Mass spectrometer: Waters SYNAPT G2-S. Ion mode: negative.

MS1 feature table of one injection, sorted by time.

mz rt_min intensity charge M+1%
476.156 6.26 3.9e3 - -
414.158 6.26 3.1e3 - -
246.075 6.26 2.9e3 - -
548.306 6.26 2.8e3 - -
357.155 6.26 2.7e3 - -
213.149 6.26 2.4e3 - -
520.220 6.26 2.3e3 - -
447.164 6.26 2.2e3 - -
433.207 6.32 1.4e5 1 20
525.269 6.32 1.0e5 1 26
213.113 6.32 8.1e4 - -
583.311 6.32 2.3e4 1 29
455.188 6.32 2.2e4 1 19
385.168 6.32 1.9e4 1 19
235.095 6.32 1.7e4 - -
622.321 6.32 1.4e4 - -
391.196 6.32 8.7e3 1 22
593.256 6.32 6.8e3 - -
514.282 6.32 4.1e3 - -
415.160 6.32 3.2e3 - -
503.250 6.32 2.1e3 - -
511.253 6.40 3.9e4 1 27
483.258 6.40 1.7e4 - -
319.140 6.40 7.1e3 - -
510.239 6.40 6.1e3 - -
415.233 6.40 5.9e3 - -
373.149 6.40 4.0e3 - -
271.120 6.40 3.9e3 - -
295.165 6.40 2.7e3 - -
437.217 6.40 2.3e3 - -
405.175 6.40 2.0e3 - -
481.243 6.46 3.4e5 1 23
352.085 6.46 3.1e5 1 15
464.300 6.46 1.1e5 - -
272.129 6.46 6.7e4 1 15
341.123 6.46 5.2e4 1 17
193.090 6.46 2.5e4 - -
549.230 6.46 1.8e4 - -
409.111 6.46 1.4e4 - -
165.092 6.46 1.2e4 - -
524.251 6.46 9.8e3 - -
403.196 6.46 5.3e3 1 36
579.279 6.46 4.2e3 - -
359.171 6.46 2.2e3 - -
311.150 6.46 2.1e3 - -
343.139 6.54 1.2e5 1 16
329.160 6.54 8.9e4 1 15
175.024 6.54 3.1e4 1 8
113.024 6.54 2.7e4 1 5
411.126 6.54 2.2e4 1 17
429.175 6.54 1.8e4 1 20
167.108 6.54 1.6e4 - -
424.143 6.54 1.1e4 1 32
397.147 6.54 6.2e3 - -
735.358 6.54 5.9e3 - -
463.253 6.54 5.4e3 - -
439.160 6.54 4.8e3 - -
629.351 6.54 3.9e3 - -
523.217 6.54 3.7e3 1 32
496.272 6.54 3.5e3 - -
417.175 6.54 3.3e3 - -
333.206 6.54 2.9e3 - -
515.284 6.54 2.7e3 - -
477.212 6.54 2.2e3 - -
533.293 6.54 2.2e3 - -
461.143 6.54 1.9e3 - -
479.227 6.60 2.1e5 1 22
327.144 6.60 1.2e5 - -
411.201 6.60 6.6e4 1 21
389.181 6.60 6.6e4 1 18
429.211 6.60 2.0e4 1 24
523.253 6.60 1.1e4 - -
443.192 6.60 7.5e3 - -
413.180 6.60 6.6e3 1 20
624.336 6.60 4.7e3 - -
505.263 6.60 4.0e3 - -
387.237 6.60 2.7e3 - -
427.232 6.60 2.4e3 1 29
485.237 6.60 2.2e3 1 32
447.258 6.60 2.1e3 - -
497.199 6.60 2.0e3 - -
443.062 6.60 2.0e3 - -
299.186 6.60 1.9e3 - -
581.294 6.68 2.0e4 - -
467.191 6.68 1.5e4 - -
331.139 6.68 7.7e3 - -
215.129 6.68 6.3e3 - -
347.185 6.68 4.7e3 1 36
507.221 6.68 4.4e3 1 26
483.184 6.68 3.2e3 - -
488.191 6.68 2.9e3 - -
409.185 6.68 2.7e3 1 37
367.212 6.68 2.5e3 - -
237.111 6.68 2.0e3 - -
469.205 6.68 1.9e3 - -
526.246 6.74 5.2e4 1 31
528.262 6.74 4.9e4 1 28
427.196 6.74 3.5e4 1 23
415.196 6.74 2.6e4 1 24
563.285 6.74 1.8e4 - -
